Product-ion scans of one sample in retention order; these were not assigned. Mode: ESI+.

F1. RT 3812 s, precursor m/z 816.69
{"mzs": [183.9793, 757.5690, 185.0103, 798.7977, 185.9595], "intensities": [100, 28, 24, 21, 12]}

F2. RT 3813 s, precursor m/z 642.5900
{"mzs": [625.6566, 607.6245, 341.4041, 342.3564, 624.6874, 339.3735, 383.3780, 537.5774, 397.4899, 264.1957, 369.4017, 355.4120, 262.3088, 582.6042, 507.5876, 598.7733], "intensities": [100, 97, 55, 53, 44, 26, 13, 12, 10, 9, 9, 8, 8, 7, 6, 4]}

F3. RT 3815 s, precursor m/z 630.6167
{"mzs": [264.2685, 282.2792, 252.2686], "intensities": [100, 20, 13]}

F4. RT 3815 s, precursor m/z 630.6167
{"mzs": [612.7497, 600.7899, 282.3481], "intensities": [100, 18, 8]}

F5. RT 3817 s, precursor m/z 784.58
{"mzs": [184.0333, 725.6480, 724.6626, 446.4181, 390.3150, 643.7360, 766.7491, 395.4194, 601.6585, 392.3871, 600.6327, 393.4059], "intensities": [100, 32, 24, 19, 18, 15, 7, 7, 6, 5, 4, 4]}

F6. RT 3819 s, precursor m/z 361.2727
{"mzs": [269.2271, 203.1313, 287.3048, 171.1101, 271.2647, 119.0392, 131.0671, 128.9935, 132.9788, 175.1524, 201.1669, 185.1102, 147.0279, 199.1416, 117.0612, 95.1042, 157.1012, 161.1303], "intensities": [100, 45, 24, 15, 13, 11, 11, 11, 10, 9, 8, 8, 8, 7, 7, 7, 7, 7]}

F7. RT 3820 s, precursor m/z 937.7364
{"mzs": [877.6488, 919.8513, 639.5198], "intensities": [100, 8, 4]}

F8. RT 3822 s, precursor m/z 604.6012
{"mzs": [264.3256, 586.6890, 574.7189, 282.3143], "intensities": [100, 94, 17, 9]}

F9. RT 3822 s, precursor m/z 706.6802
{"mzs": [184.0732, 409.3311, 435.3463, 407.3158, 264.2678, 601.5209, 573.4866], "intensities": [100, 20, 13, 11, 9, 8, 7]}

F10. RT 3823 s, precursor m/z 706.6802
{"mzs": [689.6581, 648.7174, 409.3759, 630.7123, 601.6152, 573.5988, 435.3972, 407.3402, 183.9802, 565.6722, 688.6090, 671.6502, 580.5090, 393.4380, 383.3736, 579.6725, 437.4229, 263.2398], "intensities": [100, 81, 74, 74, 72, 67, 59, 54, 44, 15, 11, 11, 10, 5, 5, 5, 4, 4]}

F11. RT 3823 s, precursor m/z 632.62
{"mzs": [264.2688, 265.2719, 282.2793, 283.2824, 266.2750, 252.2687, 253.2722, 613.6110, 614.6155], "intensities": [100, 98, 25, 24, 19, 13, 12, 10, 5]}

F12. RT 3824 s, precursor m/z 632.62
{"mzs": [613.7872, 265.3183, 614.7383, 601.8072, 266.3176, 282.3395, 602.7773, 283.3538], "intensities": [100, 41, 28, 15, 5, 5, 5, 5]}

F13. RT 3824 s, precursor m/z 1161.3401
{"mzs": [506.6656, 910.3282, 512.4268, 1153.5314, 991.7908, 802.6769, 1102.8505, 1113.5377, 1033.9130, 1145.0385, 880.0294, 537.2892, 977.6807, 1074.2676, 284.9572, 852.8553, 428.9120, 1075.8654], "intensities": [100, 91, 91, 90, 90, 81, 80, 75, 73, 61, 58, 54, 53, 48, 46, 42, 42, 41]}

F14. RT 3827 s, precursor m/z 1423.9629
{"mzs": [599.5804, 573.5875, 1406.1460, 1015.9163, 989.9650, 822.6747, 853.8823, 850.6655, 877.6827, 817.6941, 812.6122, 1326.1726, 875.5573, 847.5345, 601.8851], "intensities": [100, 92, 19, 10, 10, 7, 7, 6, 6, 6, 6, 5, 4, 4, 4]}

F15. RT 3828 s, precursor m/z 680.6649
{"mzs": [407.3643, 575.6190, 383.3548, 622.6368, 604.7142, 379.4058, 663.6833, 662.7256, 603.6513, 409.3510, 263.1298, 381.4189, 623.9578], "intensities": [100, 89, 83, 60, 33, 23, 22, 17, 15, 12, 10, 8, 5]}

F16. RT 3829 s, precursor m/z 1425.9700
{"mzs": [574.0933, 1408.2743, 600.7380, 574.7190, 599.7341, 1192.5328, 1071.7579, 1328.1266, 1161.8063, 992.1234, 789.6893, 1329.2114, 1189.8419, 1146.0319, 880.8578, 1285.0991, 1004.3105, 563.7314], "intensities": [100, 88, 64, 58, 42, 39, 27, 26, 25, 22, 20, 18, 17, 16, 16, 15, 14, 14]}

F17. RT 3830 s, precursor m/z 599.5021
{"mzs": [319.3144, 263.2531, 245.2520, 525.5681, 175.1523, 163.1467, 149.1300, 161.1133, 320.2959, 177.1625, 135.1122, 189.1298, 147.1095, 301.2973, 133.0880, 264.2406, 543.5821, 249.1829], "intensities": [100, 97, 22, 18, 17, 15, 13, 13, 12, 11, 11, 10, 10, 9, 9, 8, 8, 8]}

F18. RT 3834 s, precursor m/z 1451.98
{"mzs": [600.6736, 599.7373, 601.6694, 1434.2543, 1017.0653, 1218.3630, 1171.9908, 1018.0803, 1354.3447, 1433.2731, 851.6865, 1016.0884, 850.7035, 1189.9929, 880.9908, 882.0498, 1200.2694, 338.4168], "intensities": [100, 50, 48, 39, 24, 16, 15, 13, 12, 12, 9, 9, 8, 8, 7, 7, 7, 6]}

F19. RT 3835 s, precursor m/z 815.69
{"mzs": [184.0518, 797.8646, 185.0285, 186.0639], "intensities": [100, 20, 18, 6]}

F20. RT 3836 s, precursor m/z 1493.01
{"mzs": [642.6646, 744.9095, 660.6313, 893.7322, 599.6472, 1016.8516, 894.8075, 866.7305, 865.7417, 882.1389, 749.8741, 1434.1233, 1413.3145, 1475.0065, 1132.9115, 869.4153, 890.8086, 678.7391], "intensities": [100, 82, 67, 62, 62, 61, 60, 54, 52, 51, 43, 43, 43, 39, 39, 33, 30, 29]}

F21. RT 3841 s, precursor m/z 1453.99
{"mzs": [601.7804, 600.6837, 1436.1655, 602.6876, 603.7875, 1174.1838, 1356.0741, 1422.2090, 855.7234, 827.6329, 1219.3019, 1019.1871, 937.1702, 599.7383, 1019.9578, 729.1090, 1190.9541, 1173.1433], "intensities": [100, 97, 84, 74, 33, 32, 31, 27, 23, 23, 22, 21, 20, 20, 19, 19, 19, 17]}

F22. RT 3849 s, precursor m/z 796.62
{"mzs": [184.0054, 736.7672, 737.7261, 655.7726, 185.0304, 528.4489, 612.7433], "intensities": [100, 15, 12, 7, 7, 5, 4]}

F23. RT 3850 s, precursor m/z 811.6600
{"mzs": [184.0627, 793.8547, 751.7846, 752.7641, 185.0410], "intensities": [100, 13, 11, 5, 5]}

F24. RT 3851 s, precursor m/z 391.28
{"mzs": [148.9695, 279.1855, 113.0753, 167.0079, 261.2176, 373.3597], "intensities": [100, 97, 24, 22, 14, 5]}

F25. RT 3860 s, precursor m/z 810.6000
{"mzs": [184.0532, 750.7808, 751.7535, 474.4929, 392.4200, 669.7756, 792.8490, 627.7477, 629.8209, 419.4949, 472.4738, 449.5281], "intensities": [100, 78, 72, 18, 14, 10, 9, 8, 6, 6, 6, 4]}

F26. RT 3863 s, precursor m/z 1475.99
{"mzs": [875.6063, 876.6704, 874.6256, 601.6838, 600.6907, 877.6829, 602.6635, 873.5276, 599.6988, 603.6447, 1458.1442, 858.5667], "intensities": [100, 73, 48, 41, 35, 26, 21, 18, 14, 6, 5, 4]}

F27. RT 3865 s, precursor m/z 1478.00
{"mzs": [876.6511, 877.6978, 1460.4001, 871.7056, 951.6279, 1249.2119, 760.9061, 735.6107, 744.9779, 601.8167, 867.3781, 600.8379, 1355.7423, 889.8815, 837.4569, 868.0516, 1459.3948, 901.7529], "intensities": [100, 96, 64, 51, 38, 38, 36, 35, 35, 33, 32, 28, 27, 27, 26, 25, 25, 25]}

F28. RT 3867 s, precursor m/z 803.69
{"mzs": [184.0076, 185.0024, 785.8386, 784.7920, 662.8226, 185.9779], "intensities": [100, 19, 14, 9, 6, 5]}

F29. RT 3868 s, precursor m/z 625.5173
{"mzs": [95.0853, 93.0696, 107.0853, 121.1011, 109.1010, 607.6221, 91.0539, 284.2946, 105.0697, 133.1012, 123.1167, 119.0854, 135.1168, 163.1481, 266.2843, 285.2981, 161.1324, 340.3573], "intensities": [100, 85, 58, 54, 54, 37, 35, 28, 28, 27, 27, 27, 25, 21, 19, 18, 17, 17]}

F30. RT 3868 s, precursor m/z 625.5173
{"mzs": [606.7996, 607.7697, 345.3208, 319.3072, 263.2086, 284.3281, 289.2565], "intensities": [100, 64, 15, 9, 6, 5, 5]}

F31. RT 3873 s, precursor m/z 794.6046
{"mzs": [184.0035, 735.6559, 653.6858, 526.4441, 493.4733, 495.4413, 734.7666], "intensities": [100, 63, 29, 9, 6, 4, 4]}

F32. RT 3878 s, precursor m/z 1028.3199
{"mzs": [237.0793, 238.0799, 239.0754, 223.0632, 311.0988], "intensities": [100, 19, 12, 5, 5]}

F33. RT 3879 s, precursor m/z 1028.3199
{"mzs": [979.4313, 978.7551, 237.0382, 757.3154, 977.8081], "intensities": [100, 18, 13, 7, 5]}

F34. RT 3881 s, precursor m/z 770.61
{"mzs": [183.9962, 629.6762, 711.6694, 710.6871, 502.4210, 628.6616], "intensities": [100, 44, 36, 8, 7, 5]}

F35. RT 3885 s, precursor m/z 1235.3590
{"mzs": [1186.9326, 445.2208, 1201.5830, 1218.2214, 1010.0622, 431.8302, 609.5325, 1049.5082, 1187.6975, 355.2115, 984.0620, 341.0954, 1219.0781, 577.2203, 610.5075, 355.8432, 505.7493, 631.5285], "intensities": [100, 58, 47, 40, 40, 34, 34, 33, 30, 28, 26, 26, 25, 24, 22, 20, 19, 17]}

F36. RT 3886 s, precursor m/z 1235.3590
{"mzs": [1217.1649, 1186.5841, 1200.6410, 504.2148, 498.8853, 265.0393, 770.8592, 1101.1331, 356.1132, 751.7651, 609.4598, 519.4264, 429.3833, 952.8559, 556.6948, 628.5078, 990.6237, 584.9293], "intensities": [100, 78, 63, 28, 28, 28, 22, 21, 19, 17, 17, 16, 15, 14, 14, 13, 11, 11]}

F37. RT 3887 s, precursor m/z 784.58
{"mzs": [184.0283, 392.3854, 724.7307, 725.7289, 766.7334, 393.4140, 184.9176], "intensities": [100, 15, 12, 8, 5, 5, 4]}

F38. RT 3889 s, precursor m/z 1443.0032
{"mzs": [1424.3271, 1382.4205, 1074.9495, 732.8029, 1235.4242, 718.4894, 784.7526, 696.5499, 717.8448, 1268.0682, 497.0497, 1405.7223, 1081.7861, 1346.9663, 1009.8005, 861.6907, 834.8059, 714.7908], "intensities": [100, 75, 44, 39, 39, 37, 35, 34, 33, 30, 27, 24, 23, 23, 22, 21, 21, 20]}

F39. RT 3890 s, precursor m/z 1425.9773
{"mzs": [601.6223, 1408.1659, 573.6898, 575.7260, 599.6865, 822.4269, 575.1085, 1366.3743, 717.7894, 1084.0364, 658.4954, 824.7703, 1407.1989, 989.5072, 1151.8525, 1384.1608, 457.6673, 1394.1331], "intensities": [100, 77, 60, 49, 33, 24, 20, 19, 18, 17, 16, 16, 16, 15, 15, 15, 15, 14]}

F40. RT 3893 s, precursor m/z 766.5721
{"mzs": [184.0189, 625.6590, 526.4144], "intensities": [100, 15, 11]}

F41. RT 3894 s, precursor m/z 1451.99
{"mzs": [601.6890, 599.6315, 1434.3982, 600.7515], "intensities": [100, 81, 12, 7]}

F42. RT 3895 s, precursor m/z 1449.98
{"mzs": [599.5724, 875.5684, 848.5927, 849.6084, 876.5923, 850.6527, 874.6029, 847.5006, 602.6953, 601.6641, 574.7918, 873.6536, 575.6709, 600.6479, 877.6189, 573.6854, 851.5692, 576.5186], "intensities": [100, 94, 68, 65, 63, 61, 51, 45, 44, 39, 37, 33, 32, 32, 28, 27, 21, 18]}

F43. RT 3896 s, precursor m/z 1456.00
{"mzs": [601.8035, 603.8198, 604.6544, 857.6085, 1380.2878, 855.6998, 1117.8500, 829.7758, 600.9637, 827.5497, 1056.9344, 1333.3529, 1078.0087, 1354.9880, 605.7677, 730.8965, 1419.2429, 1439.7859], "intensities": [100, 58, 48, 32, 30, 27, 26, 24, 23, 23, 21, 21, 18, 17, 16, 14, 14, 13]}

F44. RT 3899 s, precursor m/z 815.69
{"mzs": [184.0073, 797.7797, 184.9930, 186.0091], "intensities": [100, 22, 18, 5]}

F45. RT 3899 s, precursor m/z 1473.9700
{"mzs": [274.9690, 599.5030, 601.5189, 256.9583, 263.2364, 95.0852, 109.1009, 176.9917], "intensities": [100, 45, 45, 13, 6, 5, 5, 4]}

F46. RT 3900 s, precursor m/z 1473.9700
{"mzs": [873.6218, 875.5663, 599.6302, 601.6512, 855.6166], "intensities": [100, 98, 37, 36, 5]}

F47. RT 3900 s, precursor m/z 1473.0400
{"mzs": [874.6194, 873.6517, 600.7158, 599.7299, 856.6171], "intensities": [100, 90, 43, 28, 6]}

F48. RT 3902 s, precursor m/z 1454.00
{"mzs": [601.7039, 600.5613, 602.7146, 599.6959, 603.7014, 1436.0641, 940.0553, 883.0090, 1172.1110, 1035.0405, 1169.7533, 1410.1410, 1020.1355, 1220.1594, 1435.0186, 957.1998, 337.2719, 1035.9780], "intensities": [100, 68, 67, 38, 36, 15, 11, 6, 5, 5, 5, 5, 5, 5, 4, 4, 4, 4]}

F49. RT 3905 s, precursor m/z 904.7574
{"mzs": [869.8481, 631.6259, 605.5804, 851.8638, 886.8821, 853.8643, 613.5959, 575.6285, 589.6287, 577.6461, 887.9288, 773.8470, 769.8066, 551.6936, 491.5265, 467.5024, 729.7824, 595.6926], "intensities": [100, 57, 52, 47, 47, 45, 41, 30, 19, 18, 17, 16, 9, 8, 8, 7, 7, 6]}

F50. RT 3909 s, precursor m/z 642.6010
{"mzs": [341.3723, 607.7936, 624.8005, 625.7443, 297.3449, 634.1082, 369.4283, 584.6152, 571.4951, 583.8600, 316.3536, 285.3571, 554.8848, 447.3095, 600.8184, 587.6511, 516.6093, 626.5148], "intensities": [100, 85, 82, 78, 33, 27, 25, 18, 13, 12, 12, 11, 10, 9, 9, 8, 8, 8]}

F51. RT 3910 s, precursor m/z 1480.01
{"mzs": [879.6108, 877.7667, 881.7190, 1462.2018, 897.7084, 880.7124, 873.8223, 876.6278, 606.1210, 602.8340, 854.2085, 604.7762, 601.7223, 878.6903, 1357.6875, 923.9832, 905.6434, 771.6469], "intensities": [100, 79, 77, 74, 69, 65, 64, 59, 58, 46, 40, 34, 32, 31, 30, 25, 23, 23]}

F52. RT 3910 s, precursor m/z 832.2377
{"mzs": [184.0731, 355.0698, 221.0842, 281.0511, 299.0615, 149.0448, 415.0366, 341.0176, 285.0097, 359.0286, 225.0428, 239.0950, 400.9847], "intensities": [100, 38, 15, 14, 13, 11, 9, 8, 8, 7, 6, 5, 4]}

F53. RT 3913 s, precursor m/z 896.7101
{"mzs": [861.7768, 878.9189, 613.6378, 614.6378, 879.8560, 877.8891, 197.0840, 615.5723, 837.6167, 616.6725, 557.6029, 711.6545, 632.6293, 490.4869, 836.6948, 640.5845, 401.1146, 634.7078], "intensities": [100, 100, 62, 56, 34, 23, 21, 19, 17, 17, 15, 10, 8, 8, 8, 8, 7, 7]}

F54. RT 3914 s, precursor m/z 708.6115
{"mzs": [575.6503, 435.4512, 411.4658, 409.4633, 603.6811, 691.6940, 263.2850, 437.5044], "intensities": [100, 92, 75, 45, 24, 16, 6, 5]}

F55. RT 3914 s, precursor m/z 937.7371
{"mzs": [937.7460, 184.0729, 653.4687, 655.4843, 215.2144, 770.7494, 239.7605, 594.8808, 202.9238, 98.0682, 388.3380, 200.8035, 173.0402, 825.7431, 337.1743, 106.8825, 309.2115], "intensities": [100, 27, 11, 11, 9, 9, 8, 8, 8, 7, 7, 7, 7, 7, 7, 7, 7]}

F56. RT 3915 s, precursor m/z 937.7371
{"mzs": [877.8884, 920.0080, 919.0107, 921.0158, 877.2846, 837.8984, 879.9734, 655.7108, 653.7401, 605.7967, 806.5249, 767.8398, 552.6167, 601.7609, 654.7360, 903.0890, 592.7587, 849.9344], "intensities": [100, 74, 30, 23, 16, 16, 14, 14, 13, 12, 12, 12, 11, 10, 10, 10, 10, 10]}

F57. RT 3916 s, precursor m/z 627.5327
{"mzs": [347.3580, 341.3751, 319.3134, 291.3081, 263.2589, 553.6511, 608.7399, 163.1406, 177.1376, 609.7122, 273.2483, 161.0934, 571.6891, 175.1050, 245.2478, 329.3413, 149.0790, 535.7353], "intensities": [100, 77, 59, 59, 44, 27, 15, 14, 14, 14, 13, 12, 12, 12, 12, 10, 10, 10]}

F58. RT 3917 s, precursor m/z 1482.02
{"mzs": [883.6237, 1320.4016, 873.7233, 1464.4921, 1341.3243, 599.5259, 748.9536, 898.8024, 871.6088, 1423.3942, 1196.7007, 602.7435, 878.5372, 624.8391, 899.9344, 601.7756, 1380.1515, 980.9954], "intensities": [100, 36, 36, 28, 22, 15, 13, 13, 12, 12, 11, 11, 10, 9, 9, 9, 9, 9]}

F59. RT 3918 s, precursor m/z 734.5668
{"mzs": [184.0107, 601.6274, 435.4077, 437.4314, 717.7231, 699.6959, 463.4754], "intensities": [100, 60, 34, 34, 32, 5, 4]}

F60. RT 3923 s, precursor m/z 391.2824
{"mzs": [148.9201, 279.1252, 113.0174, 166.9449, 261.0211, 373.4467], "intensities": [100, 90, 30, 23, 14, 6]}

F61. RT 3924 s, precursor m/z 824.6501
{"mzs": [765.6941, 183.9677, 764.7537, 683.6856, 641.7532], "intensities": [100, 64, 31, 7, 5]}

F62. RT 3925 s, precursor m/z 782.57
{"mzs": [183.9822, 723.6284, 599.6771, 641.6909, 722.6913, 392.4205], "intensities": [100, 59, 11, 11, 9, 6]}

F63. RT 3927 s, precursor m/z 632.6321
{"mzs": [264.2686, 282.2794, 252.2689, 265.2720], "intensities": [100, 23, 14, 12]}

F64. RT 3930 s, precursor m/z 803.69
{"mzs": [184.0014, 184.9772, 785.8643, 784.8159, 185.9894], "intensities": [100, 17, 16, 10, 5]}

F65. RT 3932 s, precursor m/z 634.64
{"mzs": [265.2718, 264.2686, 266.2750, 283.2823, 282.2792, 253.2720, 252.2685, 616.6336, 284.2854, 268.2998, 634.6434], "intensities": [100, 76, 33, 23, 19, 12, 10, 9, 7, 7, 5]}

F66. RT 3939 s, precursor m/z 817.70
{"mzs": [184.0402, 185.0047, 799.8696, 186.0140], "intensities": [100, 26, 20, 7]}

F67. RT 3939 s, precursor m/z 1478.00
{"mzs": [274.9691, 602.5226, 601.5191, 603.5251, 256.9586, 275.9725, 276.9737, 176.9912, 109.1012, 95.0850, 265.2500], "intensities": [100, 54, 33, 26, 12, 9, 5, 5, 4, 4, 4]}

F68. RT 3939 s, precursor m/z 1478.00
{"mzs": [876.6649, 877.6534, 875.6925, 602.6558, 601.6570, 603.6751, 858.6285, 874.9825], "intensities": [100, 66, 49, 39, 27, 20, 5, 5]}

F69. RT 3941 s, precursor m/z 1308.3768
{"mzs": [1291.3829, 503.1449, 1274.3767, 1273.1964, 1260.4056, 1258.9277, 430.2323, 855.7634, 355.0749, 726.5243, 914.8023, 1147.1879, 1192.9572, 1233.8768, 700.2600, 1024.8628, 787.6732, 997.6356], "intensities": [100, 98, 86, 78, 72, 54, 49, 49, 48, 40, 39, 39, 39, 37, 37, 33, 33, 31]}

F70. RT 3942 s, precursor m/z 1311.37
{"mzs": [1293.5048, 585.1530, 1083.0493, 1044.5923, 445.4995, 700.4682, 786.7474, 1276.3666, 505.3773, 728.6667, 1267.3357, 1270.4929, 1262.5962, 709.7031, 356.9916, 429.2015, 1235.3599, 815.0221], "intensities": [100, 34, 26, 23, 21, 21, 20, 18, 16, 14, 14, 13, 12, 11, 10, 10, 10, 10]}

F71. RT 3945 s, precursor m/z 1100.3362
{"mzs": [1051.3922, 1050.7787, 237.0209, 829.2433], "intensities": [100, 24, 11, 11]}

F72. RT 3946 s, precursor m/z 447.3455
{"mzs": [289.2263, 141.0849, 307.2380, 85.0785, 99.0568, 148.9828, 429.5164], "intensities": [100, 88, 41, 29, 21, 8, 5]}

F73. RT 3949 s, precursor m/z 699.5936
{"mzs": [429.3907, 357.3331, 681.6658, 375.3136, 269.2573], "intensities": [100, 48, 38, 15, 5]}

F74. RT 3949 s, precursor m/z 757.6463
{"mzs": [699.7487, 184.1119, 739.9585, 697.7198, 698.7468], "intensities": [100, 50, 21, 13, 11]}

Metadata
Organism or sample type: Papio anubis
Acquired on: LTQ Orbitrap Velos (Thermo Scientific)
Material: fetal cardiac tissue
Study: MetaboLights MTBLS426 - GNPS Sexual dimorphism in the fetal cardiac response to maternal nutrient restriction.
